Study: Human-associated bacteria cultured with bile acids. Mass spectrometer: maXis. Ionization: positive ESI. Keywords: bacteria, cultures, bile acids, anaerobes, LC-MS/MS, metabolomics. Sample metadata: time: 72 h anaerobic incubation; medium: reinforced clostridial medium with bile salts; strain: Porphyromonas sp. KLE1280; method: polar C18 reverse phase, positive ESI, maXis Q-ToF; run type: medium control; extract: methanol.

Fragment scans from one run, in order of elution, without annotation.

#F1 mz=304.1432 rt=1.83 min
(84.0235;17)
(84.0602;19)
(85.0197;15)
(86.0770;100)
(110.0548;10)
(127.0364;12)
(129.0862;21)
(132.0846;34)
(143.1015;27)
(145.0449;28)
(155.0692;10)
(159.0995;18)
(183.1018;10)
(189.1100;10)

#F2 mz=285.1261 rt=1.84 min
(82.0328;8)
(84.0613;10)
(110.0531;100)
(112.0705;10)
(115.0345;6)
(116.0531;19)
(120.0631;28)
(124.0917;6)
(131.0779;6)
(143.1021;16)
(212.1056;19)
(257.1258;7)
(267.1178;8)
(285.1224;18)

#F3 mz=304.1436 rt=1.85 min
(84.0248;17)
(86.0765;100)
(110.0539;20)
(114.0724;17)
(120.0669;18)
(127.0337;20)
(127.0702;21)
(129.0895;18)
(132.0846;40)
(143.1016;18)
(145.0482;44)
(159.0992;31)
(215.0735;20)
(245.1136;20)

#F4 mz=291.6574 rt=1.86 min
(84.0254;45)
(84.0610;50)
(86.0764;60)
(110.0529;48)
(120.0642;26)
(129.0487;25)
(129.0860;100)
(143.1021;22)
(147.0985;22)
(169.1240;18)
(215.1260;38)
(219.1219;30)
(230.1292;34)
(240.1230;48)

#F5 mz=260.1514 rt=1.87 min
(84.0255;34)
(86.0769;100)
(96.0291;14)
(101.0498;17)
(110.0532;51)
(120.0641;15)
(129.0847;17)
(130.0324;18)
(132.0849;96)
(136.0586;20)
(143.1019;46)
(158.0795;22)
(189.1108;30)
(225.1548;15)

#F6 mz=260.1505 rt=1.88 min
(84.0263;11)
(84.0606;18)
(86.0766;100)
(110.0527;14)
(120.0642;12)
(129.0844;12)
(132.0857;74)
(133.0883;7)
(143.1023;41)
(171.1021;7)
(175.1047;13)
(189.1120;7)
(195.0685;11)
(256.1688;8)

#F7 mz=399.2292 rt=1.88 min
(86.0766;39)
(88.0183;25)
(102.0376;24)
(112.0696;32)
(116.0533;41)
(127.0690;36)
(129.0861;43)
(155.0654;43)
(158.0769;53)
(175.1066;36)
(187.0946;28)
(197.1166;49)
(255.1331;22)
(399.2296;100)

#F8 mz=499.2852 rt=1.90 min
(84.0256;21)
(86.0759;28)
(101.0534;17)
(127.0684;48)
(129.0875;33)
(130.0328;26)
(147.0579;25)
(157.1220;35)
(171.1315;26)
(175.1049;24)
(198.0739;21)
(226.1138;18)
(244.1197;100)
(301.1409;44)

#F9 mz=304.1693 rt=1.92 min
(86.0768;13)
(91.0350;9)
(98.0418;31)
(120.0635;18)
(129.0867;9)
(172.0965;6)
(175.0727;7)
(200.0945;18)
(217.1237;45)
(218.1262;6)
(245.1185;100)
(246.1193;11)
(287.1405;5)
(304.1683;16)

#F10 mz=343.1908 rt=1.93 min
(84.0270;15)
(84.0601;13)
(86.0768;18)
(110.0530;23)
(120.0639;11)
(127.0694;100)
(129.0852;26)
(155.0674;45)
(156.0716;9)
(173.0794;10)
(175.1022;10)
(183.0961;9)
(183.1326;10)
(286.1719;14)

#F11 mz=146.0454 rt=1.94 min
(84.9372;8)
(86.0434;7)
(91.0343;100)
(92.0375;17)
(98.9824;6)
(115.0355;16)
(116.0418;21)
(117.0218;7)
(117.0425;23)
(118.0475;39)
(127.0370;7)
(128.0334;17)
(143.0569;19)
(144.0617;29)

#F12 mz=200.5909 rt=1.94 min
(84.0610;12)
(86.0784;20)
(104.0393;11)
(110.0540;100)
(117.9173;25)
(118.0473;17)
(120.0632;77)
(128.9339;19)
(130.0857;10)
(135.9291;19)
(151.0124;18)
(162.0872;10)
(164.0687;11)
(176.9704;15)

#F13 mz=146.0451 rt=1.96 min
(89.0185;3)
(90.0275;6)
(91.0350;100)
(92.0383;13)
(103.0388;4)
(115.0381;13)
(115.0606;3)
(117.0406;49)
(118.0484;66)
(119.0507;10)
(128.0479;3)
(143.0573;19)
(144.0639;32)

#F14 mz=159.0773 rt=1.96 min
(89.0186;11)
(90.9305;15)
(91.0354;12)
(105.0512;9)
(115.0380;68)
(116.0359;13)
(117.0404;85)
(130.0482;100)
(131.0537;12)
(132.0645;87)
(133.0669;23)
(142.0482;57)
(144.0623;8)
(159.0775;17)

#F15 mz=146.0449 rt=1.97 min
(89.0198;7)
(91.0351;100)
(92.0375;12)
(103.0342;3)
(115.0365;16)
(116.0401;5)
(117.0409;52)
(118.0472;71)
(119.0518;8)
(127.0364;4)
(128.0390;3)
(143.0562;25)
(144.0639;33)

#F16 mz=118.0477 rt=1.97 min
(74.9779;3)
(89.0183;12)
(90.0258;17)
(91.0357;100)
(92.0381;20)
(95.0275;4)
(96.9768;3)
(102.0279;4)
(104.0384;4)
(115.0331;6)
(115.9255;6)
(116.0435;5)
(118.0478;50)

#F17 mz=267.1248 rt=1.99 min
(84.0610;13)
(91.0363;6)
(103.0358;7)
(110.0548;7)
(120.0631;100)
(121.0669;11)
(130.0490;7)
(131.0322;8)
(146.0449;8)
(149.0442;5)
(166.0721;15)
(183.1357;4)
(188.0571;7)
(211.1346;11)

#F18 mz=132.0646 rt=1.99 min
(77.0186;26)
(89.0177;11)
(90.0258;11)
(91.0340;12)
(93.0393;19)
(103.0365;22)
(104.0398;11)
(105.0547;9)
(115.0358;50)
(116.0426;30)
(117.0406;100)
(118.0440;10)
(130.0474;54)
(132.0646;54)

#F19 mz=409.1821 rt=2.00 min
(132.0652;4)
(144.0663;4)
(146.0445;22)
(159.0774;6)
(188.0579;100)
(189.0600;12)
(205.0845;17)

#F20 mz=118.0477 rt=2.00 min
(89.0194;43)
(90.0263;41)
(91.0351;100)
(92.0383;27)
(103.0376;13)
(118.0473;63)

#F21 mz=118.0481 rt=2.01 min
(89.0175;23)
(90.0272;13)
(91.0353;100)
(92.0390;7)
(115.0378;5)
(116.0323;3)
(118.0480;34)

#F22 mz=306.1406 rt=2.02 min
(86.0777;9)
(91.0357;5)
(98.0420;13)
(120.0645;12)
(129.0867;37)
(133.0163;7)
(150.0426;7)
(175.0738;8)
(200.0958;15)
(217.1229;31)
(218.1252;8)
(245.1190;100)
(246.1249;14)
(304.1699;13)

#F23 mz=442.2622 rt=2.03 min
(84.0601;6)
(86.0765;28)
(120.0644;9)
(127.0683;5)
(129.0855;7)
(133.0447;18)
(155.0675;6)
(169.1180;5)
(185.1511;19)
(188.0584;9)
(213.0737;22)
(230.1033;100)
(231.1084;9)
(245.1022;4)

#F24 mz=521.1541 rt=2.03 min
(84.0237;9)
(102.0374;36)
(129.0842;13)
(146.0119;100)
(148.0081;9)
(148.0460;9)
(173.0803;10)
(188.0585;12)
(217.0534;51)
(241.0747;17)
(244.1260;9)
(245.0495;20)
(259.0822;23)
(435.2162;8)

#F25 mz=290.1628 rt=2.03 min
(84.0250;38)
(84.0605;37)
(86.0761;100)
(110.0508;15)
(113.0534;18)
(129.0865;36)
(131.0683;19)
(132.0857;27)
(143.1036;64)
(159.0623;32)
(159.0771;29)
(188.0572;38)
(223.0936;16)
(261.0449;20)

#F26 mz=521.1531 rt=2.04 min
(84.0240;16)
(100.0052;8)
(100.0187;7)
(130.0330;12)
(146.0121;100)
(148.0469;12)
(188.0596;19)
(217.0530;43)
(218.0572;11)
(219.0545;6)
(230.1301;10)
(241.0730;16)
(245.0510;16)
(259.0847;13)

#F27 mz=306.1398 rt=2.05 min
(86.0772;9)
(91.0342;14)
(98.0414;17)
(120.0652;21)
(129.0870;40)
(133.0150;11)
(172.0996;10)
(175.0725;12)
(200.0963;11)
(217.1226;61)
(245.1193;100)
(246.1223;16)
(287.1361;9)
(304.1682;16)

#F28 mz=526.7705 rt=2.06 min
(86.0765;17)
(110.0544;30)
(129.0862;24)
(155.0663;20)
(166.0370;16)
(203.0907;100)
(205.0869;27)
(223.1476;26)
(244.1582;37)
(341.2109;66)
(376.1887;20)
(411.7320;16)
(424.7084;21)
(526.7753;18)

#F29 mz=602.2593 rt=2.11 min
(84.0605;18)
(127.0703;17)
(129.0875;15)
(147.0578;30)
(155.0681;16)
(171.0598;34)
(199.0601;14)
(244.1191;100)
(245.1214;27)
(300.1135;14)
(301.1392;32)
(302.1467;19)
(414.1967;71)
(415.2035;17)

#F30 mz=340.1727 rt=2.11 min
(86.0412;29)
(86.0761;36)
(110.0531;100)
(120.0641;27)
(130.0346;23)
(147.0612;46)
(155.0787;36)
(227.0922;25)
(244.1192;30)
(249.0876;23)
(266.1161;52)
(288.1022;26)
(305.1292;48)
(323.1383;45)

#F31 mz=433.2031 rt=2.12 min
(84.0617;4)
(86.0777;5)
(102.0368;4)
(110.0528;6)
(127.0708;3)
(129.0870;11)
(130.0338;6)
(144.0650;9)
(146.0453;26)
(159.0719;5)
(171.0682;4)
(188.0581;100)
(189.0608;14)
(205.0864;25)

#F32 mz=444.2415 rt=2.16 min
(84.0234;4)
(86.0766;31)
(129.0840;6)
(130.0340;18)
(133.0446;5)
(147.0611;70)
(173.1135;32)
(185.1529;8)
(213.0771;14)
(227.0919;14)
(230.1026;46)
(231.1073;6)
(244.1189;100)
(245.1233;16)

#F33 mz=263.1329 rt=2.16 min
(84.0252;8)
(84.0604;14)
(86.0763;100)
(87.0808;10)
(104.0351;10)
(122.0448;8)
(139.0346;11)
(146.0439;10)
(147.0967;8)
(157.1163;8)
(167.0665;21)
(169.1206;7)
(195.0653;8)
(244.1572;19)

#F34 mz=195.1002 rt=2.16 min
(77.0176;7)
(81.0139;4)
(84.0630;4)
(98.0413;100)
(107.0319;21)
(120.0627;11)
(128.0018;4)
(135.0277;33)
(151.1096;6)
(152.0561;4)
(153.0831;6)
(169.0786;4)
(189.0330;5)
(195.1008;44)

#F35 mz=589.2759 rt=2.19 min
(155.1038;13)
(171.0641;20)
(185.0456;11)
(187.0947;89)
(202.0698;52)
(257.1119;11)
(268.0837;17)
(275.1273;13)
(285.1114;100)
(286.0936;26)
(303.1196;62)
(304.1167;20)
(356.1867;11)
(384.1785;21)

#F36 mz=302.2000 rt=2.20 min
(84.0259;11)
(84.0619;25)
(86.0766;100)
(88.0186;10)
(91.0343;9)
(110.0514;15)
(112.0710;16)
(120.0627;9)
(141.0794;13)
(143.0654;16)
(145.0833;11)
(152.0603;10)
(199.1635;13)
(268.0351;9)

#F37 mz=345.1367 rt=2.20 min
(84.0233;21)
(86.0766;36)
(110.0552;45)
(116.0526;19)
(129.0846;38)
(130.0482;20)
(136.0590;100)
(137.0615;18)
(147.0989;19)
(155.0659;24)
(157.0825;33)
(173.1158;24)
(226.1093;18)
(284.1330;20)

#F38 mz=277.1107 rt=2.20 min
(84.0245;16)
(84.0615;39)
(84.9392;14)
(86.0391;18)
(91.0349;12)
(100.0035;97)
(110.0537;17)
(112.0047;44)
(130.0163;33)
(136.0596;34)
(146.0125;16)
(158.0128;100)
(175.0723;15)
(215.1256;11)

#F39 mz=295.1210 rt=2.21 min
(84.0244;44)
(84.0617;31)
(86.0761;20)
(100.0049;9)
(102.0373;9)
(107.0327;19)
(110.0548;14)
(120.0640;100)
(129.0854;13)
(147.0747;9)
(166.0720;32)
(175.1042;10)
(185.0904;9)
(231.1021;14)

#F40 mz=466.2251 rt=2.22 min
(84.0249;18)
(84.0628;31)
(110.0517;44)
(129.0893;23)
(141.0864;17)
(167.0679;26)
(171.0634;42)
(245.1017;20)
(338.1646;31)
(379.1903;20)
(421.2101;18)
(422.1997;25)
(436.2183;24)
(466.2195;100)

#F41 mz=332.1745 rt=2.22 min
(84.0233;99)
(84.0625;100)
(86.0760;81)
(102.0368;100)
(110.0532;47)
(112.0674;36)
(118.0680;29)
(129.0882;34)
(130.0691;60)
(132.0844;39)
(159.0800;35)
(173.0778;66)
(181.0830;27)
(209.0663;30)

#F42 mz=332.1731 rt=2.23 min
(84.0242;40)
(84.0601;36)
(86.0765;100)
(102.0364;81)
(110.0531;68)
(116.0556;36)
(129.0845;41)
(130.0710;30)
(155.0665;37)
(173.0793;74)
(187.0943;45)
(217.1040;53)
(243.1281;23)
(303.0762;21)

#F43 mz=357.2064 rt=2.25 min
(84.0235;25)
(84.0608;72)
(86.0401;20)
(86.0769;90)
(110.0530;47)
(116.0545;20)
(127.0696;66)
(129.0857;66)
(143.1012;37)
(155.0667;100)
(156.0636;33)
(266.1127;21)
(268.1600;27)
(300.1137;21)

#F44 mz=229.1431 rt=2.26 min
(84.0245;24)
(84.0605;7)
(86.0767;65)
(110.0567;5)
(116.0535;100)
(117.0563;6)
(118.0704;3)
(138.0771;3)
(183.1014;5)

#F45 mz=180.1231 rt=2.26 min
(84.0604;100)
(85.0435;13)
(86.0769;26)
(97.9520;30)
(98.9579;10)
(99.9321;10)
(109.0604;9)
(110.0546;26)
(112.0574;11)
(129.0840;10)
(130.0472;10)
(145.0263;10)
(166.1099;9)
(178.0945;12)

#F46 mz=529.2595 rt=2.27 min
(86.0403;39)
(110.0522;42)
(127.0686;79)
(129.0863;29)
(155.0674;35)
(173.1161;26)
(186.1100;28)
(187.0952;100)
(197.0891;30)
(198.1101;32)
(203.0885;27)
(226.1087;30)
(227.0938;28)
(244.1172;50)

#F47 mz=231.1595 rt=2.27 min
(84.0245;24)
(84.0609;12)
(86.0769;92)
(87.0801;8)
(110.0526;8)
(116.0536;100)
(117.0545;4)
(118.0682;3)
(129.0877;4)
(132.0862;9)

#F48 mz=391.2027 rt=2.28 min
(84.0251;10)
(84.0610;18)
(86.0404;11)
(110.0539;25)
(129.0854;16)
(164.0932;21)
(189.0768;11)
(212.1169;20)
(230.1279;100)
(231.1332;11)
(307.1582;24)
(308.1620;8)
(309.1737;28)
(355.1798;19)

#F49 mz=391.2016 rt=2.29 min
(84.0240;14)
(84.0604;16)
(86.0767;16)
(102.0367;10)
(110.0537;31)
(116.0526;10)
(129.0850;15)
(164.0923;16)
(212.1163;18)
(223.1433;11)
(230.1269;100)
(307.1560;26)
(309.1729;21)
(355.1795;25)

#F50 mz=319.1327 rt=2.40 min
(80.0288;9)
(84.0604;25)
(86.0772;17)
(110.0537;46)
(120.0640;31)
(122.0429;100)
(129.0854;33)
(136.0595;10)
(156.0623;23)
(160.0717;11)
(172.0737;13)
(214.0848;16)
(231.1125;52)
(277.1222;23)

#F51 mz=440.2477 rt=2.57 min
(86.0770;100)
(110.0532;32)
(120.0635;64)
(129.0885;41)
(141.0893;19)
(147.0612;43)
(164.0956;43)
(169.1200;35)
(197.1167;20)
(200.1301;20)
(212.1168;33)
(230.1288;57)
(244.1203;81)
(357.1731;57)

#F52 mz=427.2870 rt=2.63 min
(86.0768;16)
(120.0637;4)
(129.0867;3)
(136.0611;5)
(169.1198;6)
(183.1363;4)
(185.1516;12)
(197.1155;3)
(215.1278;100)
(216.1315;14)
(229.1440;15)
(328.2177;3)

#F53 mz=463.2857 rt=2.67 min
(84.0616;21)
(86.0770;96)
(102.0363;15)
(118.0687;29)
(120.0634;15)
(129.0866;49)
(157.0828;19)
(183.1351;16)
(205.0894;17)
(226.1076;68)
(229.1444;100)
(231.1576;14)
(339.1986;31)
(453.2785;14)

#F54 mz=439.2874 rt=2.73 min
(86.0766;26)
(98.0412;6)
(116.0538;20)
(126.0372;5)
(183.1362;100)
(184.1389;15)
(211.1321;69)
(212.1359;11)
(229.1439;21)
(324.2202;8)
(326.1980;12)

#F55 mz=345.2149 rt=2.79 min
(86.0772;18)
(110.0539;100)
(116.0533;22)
(138.0506;14)
(166.0458;8)
(178.1207;19)
(183.1367;16)
(206.1173;8)
(211.1331;8)
(223.1444;92)
(224.1484;10)
(229.1435;45)
(251.1410;89)
(252.1444;11)

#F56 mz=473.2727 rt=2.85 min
(86.0769;11)
(104.0335;4)
(110.0555;4)
(116.0538;5)
(120.0629;20)
(183.1362;14)
(211.1349;6)
(217.1229;40)
(218.1247;4)
(229.1441;100)
(230.1481;20)
(245.1172;8)
(263.1328;8)
(376.2176;6)

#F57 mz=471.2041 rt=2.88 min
(84.0230;16)
(86.0771;17)
(116.0527;14)
(120.0639;38)
(159.0635;16)
(171.0621;26)
(183.1365;17)
(217.0709;31)
(217.1209;37)
(229.1443;100)
(230.1483;18)
(245.1172;14)
(364.1130;17)
(382.1290;20)

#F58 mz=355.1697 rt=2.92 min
(84.0255;41)
(120.0630;26)
(126.0411;24)
(171.1391;63)
(177.0868;41)
(235.0989;25)
(296.1438;28)
(297.1319;43)
(300.0815;25)
(318.1099;31)
(320.1374;39)
(345.6606;31)
(346.6666;100)
(347.1800;26)

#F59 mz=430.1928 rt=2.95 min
(84.0257;20)
(86.0766;21)
(120.0661;10)
(188.0634;11)
(199.1667;12)
(310.1509;33)
(316.1322;32)
(366.1660;12)
(380.6582;100)
(381.1651;40)
(381.6563;15)
(407.1855;19)
(423.1874;13)
(430.1891;46)

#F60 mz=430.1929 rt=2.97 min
(86.0771;19)
(116.0539;10)
(120.0641;15)
(287.1474;10)
(310.1510;21)
(316.1360;13)
(330.1298;12)
(365.6665;11)
(371.6555;10)
(380.6574;100)
(381.1599;36)
(381.6642;10)
(407.6954;10)
(430.1940;74)

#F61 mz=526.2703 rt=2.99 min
(120.0622;10)
(127.0699;20)
(155.0657;28)
(171.1376;16)
(199.1324;9)
(217.1234;14)
(229.1431;100)
(245.1161;18)
(341.1392;12)
(361.1700;10)
(376.6750;10)
(399.1991;21)
(425.2077;13)
(425.7072;18)

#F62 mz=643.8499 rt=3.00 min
(86.0775;18)
(120.0647;21)
(199.0947;23)
(213.1140;23)
(227.0930;40)
(245.1060;12)
(279.1592;13)
(342.1773;15)
(344.1751;100)
(345.1789;21)
(408.2222;10)
(455.2638;23)
(583.3254;45)
(584.3280;24)

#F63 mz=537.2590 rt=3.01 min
(86.0762;39)
(120.0659;49)
(129.0886;37)
(136.0582;66)
(183.1358;66)
(185.1527;50)
(190.1078;38)
(262.0969;49)
(313.1513;54)
(314.1489;43)
(343.1578;38)
(361.1731;100)
(391.1698;43)
(495.2325;48)

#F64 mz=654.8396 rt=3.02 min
(86.0775;32)
(110.0535;27)
(216.1134;36)
(230.1077;26)
(245.1199;25)
(249.1486;46)
(277.1458;51)
(279.1590;30)
(280.1640;31)
(297.1722;49)
(474.7381;100)
(475.2442;72)
(475.7367;26)
(613.3113;26)

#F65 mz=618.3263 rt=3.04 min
(86.0767;43)
(136.0599;100)
(183.1366;12)
(185.1521;80)
(213.1484;73)
(214.1507;12)
(217.1212;25)
(229.1420;12)
(230.1038;29)
(244.1141;17)
(245.1181;12)
(430.7143;16)
(540.0023;29)
(616.3087;39)

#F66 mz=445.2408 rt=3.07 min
(86.0776;10)
(127.0714;10)
(136.0603;100)
(137.0628;12)
(155.0670;19)
(217.1217;40)
(229.1443;67)
(230.1481;11)
(235.1337;45)
(236.1349;9)
(245.1190;30)
(286.1678;15)
(383.2229;31)
(399.1988;22)

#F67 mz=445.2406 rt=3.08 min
(120.0618;10)
(136.0599;100)
(137.0618;12)
(155.0668;25)
(217.1225;50)
(229.1439;88)
(230.1453;10)
(235.1335;56)
(245.1196;34)
(263.1283;11)
(286.1677;22)
(383.2219;27)
(384.2280;13)
(399.1984;33)

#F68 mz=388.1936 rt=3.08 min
(120.0635;20)
(171.1359;100)
(172.1398;22)
(177.0868;28)
(199.1340;23)
(297.1345;35)
(305.1470;19)
(320.1335;39)
(346.6676;29)
(347.1766;27)
(359.6629;20)
(361.6559;33)
(368.6649;55)
(369.6633;21)

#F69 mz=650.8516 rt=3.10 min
(133.0437;8)
(173.1143;8)
(183.1348;9)
(201.1109;29)
(230.1032;100)
(231.1054;11)
(244.1189;15)
(245.1198;9)
(300.1824;19)
(337.2164;27)
(365.2125;26)
(594.3264;12)
(595.3226;8)
(609.3325;9)

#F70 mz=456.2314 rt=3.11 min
(110.0541;5)
(120.0631;6)
(136.0598;100)
(137.0636;13)
(155.0673;5)
(199.0963;4)
(227.0936;6)
(235.1338;34)
(236.1380;5)
(245.1171;6)
(292.1161;4)
(383.2198;10)
(405.2086;11)
(439.1947;6)

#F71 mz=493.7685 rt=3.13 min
(86.0774;47)
(116.0540;100)
(136.0612;94)
(155.0662;34)
(183.1356;47)
(217.1217;40)
(218.1283;20)
(229.1421;36)
(235.1327;38)
(245.1161;35)
(337.2174;52)
(365.2087;60)
(399.1941;17)
(484.2900;18)

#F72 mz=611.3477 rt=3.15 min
(86.0762;11)
(120.0621;12)
(169.1179;13)
(197.1168;14)
(201.1100;10)
(212.0897;10)
(245.1036;100)
(246.1066;21)
(296.1872;13)
(342.1798;11)
(455.2646;11)
(492.3329;10)
(555.3351;12)
(583.3231;32)

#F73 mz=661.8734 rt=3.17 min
(86.0760;15)
(129.0866;13)
(136.0603;14)
(201.1085;9)
(230.1038;7)
(231.0856;7)
(244.1168;6)
(245.1040;100)
(246.1064;17)
(342.1814;12)
(397.2404;8)
(496.3106;21)
(583.3232;19)
(584.3344;10)

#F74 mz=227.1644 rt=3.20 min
(86.0766;100)
(87.0803;5)
(98.0765;9)
(112.0926;6)
(114.0758;25)
(125.0577;5)
(126.0743;5)
(144.9083;4)
(154.1455;44)
(155.1480;6)
(170.0912;8)
(181.1602;4)
(182.1402;18)
(199.1659;11)

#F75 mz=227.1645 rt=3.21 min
(81.0506;4)
(84.9391;6)
(86.0771;100)
(87.0816;5)
(96.0614;7)
(98.0787;14)
(101.9314;4)
(113.0106;5)
(114.0739;28)
(126.0702;6)
(154.1452;47)
(182.1413;13)
(199.1655;4)
(227.1637;8)

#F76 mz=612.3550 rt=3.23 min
(86.0765;34)
(136.0596;19)
(171.1347;39)
(197.1175;29)
(199.0933;20)
(199.1328;70)
(227.0916;20)
(245.1022;100)
(296.1881;24)
(342.1755;28)
(344.1771;36)
(395.2603;30)
(455.2618;20)
(583.3190;34)

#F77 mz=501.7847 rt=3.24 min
(86.0764;35)
(120.0647;18)
(136.0590;33)
(155.0668;20)
(185.1523;54)
(213.1482;37)
(217.1234;38)
(229.1439;100)
(230.1487;16)
(245.1152;15)
(278.1423;12)
(286.1702;20)
(383.2260;24)
(399.1948;19)

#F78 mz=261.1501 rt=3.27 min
(91.0359;4)
(103.0364;6)
(105.0513;3)
(113.0161;6)
(114.0245;6)
(114.0735;14)
(120.0638;100)
(121.0677;9)
(148.0659;3)
(149.0669;3)
(170.0935;3)
(188.1311;18)
(216.1283;7)

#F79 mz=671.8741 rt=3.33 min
(86.0761;8)
(141.0852;8)
(156.0620;14)
(169.1203;27)
(197.1163;49)
(227.0855;13)
(242.1381;8)
(244.1205;14)
(296.1894;100)
(341.1800;22)
(344.1748;24)
(367.2709;11)
(395.2644;20)
(671.8768;19)

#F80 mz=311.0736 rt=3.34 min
(92.0306;42)
(108.0259;48)
(110.0500;6)
(120.0375;7)
(125.0468;6)
(127.0285;5)
(155.9976;33)
(156.0641;100)
(173.0495;5)
(188.0564;10)
(218.0102;8)
(245.0862;6)
(295.0936;11)
(311.0714;19)

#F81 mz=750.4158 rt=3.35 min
(86.0768;41)
(110.0542;39)
(120.0656;26)
(129.0868;34)
(136.0587;30)
(159.0798;25)
(200.1268;34)
(230.1029;26)
(245.1042;100)
(263.1316;22)
(360.1823;68)
(610.8156;21)
(690.8680;26)
(703.8344;21)

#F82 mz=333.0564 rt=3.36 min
(109.0706;10)
(111.0383;12)
(130.0505;39)
(131.0514;12)
(156.0025;8)
(161.9967;9)
(166.9457;9)
(170.0506;11)
(187.1262;9)
(246.8754;10)
(271.1293;9)
(272.9195;8)
(303.0689;9)
(333.0569;100)

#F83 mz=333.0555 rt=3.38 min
(130.0483;15)
(131.0543;8)
(155.0404;5)
(156.0603;6)
(157.0004;4)
(197.1114;4)
(198.0680;6)
(198.9969;4)
(200.9796;4)
(233.9267;5)
(292.0746;5)
(306.0504;7)
(325.2132;5)
(333.0549;100)

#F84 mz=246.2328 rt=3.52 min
(78.9762;4)
(84.9404;5)
(86.0776;4)
(88.0564;32)
(102.0721;6)
(102.0989;4)
(106.0693;33)
(107.0726;6)
(154.0643;9)
(184.1913;6)
(202.2049;6)
(228.2216;27)
(229.2237;9)
(246.2316;100)

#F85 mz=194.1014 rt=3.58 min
(89.0184;12)
(107.0311;43)
(108.0356;8)
(118.0310;10)
(135.0287;100)
(136.0310;14)
(136.9378;5)
(136.9871;11)
(153.0047;10)
(167.0275;10)
(171.0335;9)
(182.9908;12)
(194.1025;11)

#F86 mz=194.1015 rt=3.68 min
(95.0279;6)
(98.0407;6)
(102.9987;6)
(107.0325;38)
(112.9375;7)
(135.0300;100)
(136.0309;8)
(139.0699;4)
(142.9138;7)
(151.0730;5)
(152.0699;4)
(168.9103;5)
(172.9370;5)
(190.0213;8)

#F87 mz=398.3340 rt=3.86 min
(85.0438;7)
(115.9421;26)
(152.8735;9)
(157.0689;8)
(212.0508;13)
(212.9400;10)
(222.8907;7)
(232.9183;12)
(232.9972;8)
(244.1193;9)
(250.9818;8)
(308.1595;13)
(367.9872;11)
(398.3365;100)

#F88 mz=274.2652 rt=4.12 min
(85.0805;2)
(88.0562;16)
(102.0722;5)
(106.0694;10)
(107.0751;1)
(156.9082;1)
(212.2249;1)
(230.2364;3)
(252.9451;1)
(256.2527;12)
(257.2548;1)
(274.2649;100)

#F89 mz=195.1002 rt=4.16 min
(91.0329;7)
(106.0470;7)
(107.0317;100)
(109.0626;8)
(115.0362;7)
(116.9693;9)
(134.0576;7)
(135.0288;100)
(136.0317;14)
(154.0552;9)
(154.9356;7)
(160.9157;7)
(162.9096;13)
(186.9213;7)

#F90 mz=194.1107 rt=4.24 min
(79.0342;4)
(84.9388;5)
(103.9922;5)
(105.0237;7)
(107.0312;60)
(122.9943;6)
(133.0527;5)
(135.0269;100)
(136.0283;5)
(141.9390;5)
(149.0905;4)
(150.0924;5)
(152.0872;4)
(192.0986;5)

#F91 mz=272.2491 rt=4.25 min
(88.0556;65)
(100.0580;38)
(102.0725;25)
(106.0676;31)
(118.0673;20)
(150.9652;10)
(179.0228;11)
(232.9385;9)
(252.2345;10)
(253.7943;11)
(254.2388;100)
(255.2407;21)
(256.2551;29)
(257.0031;11)
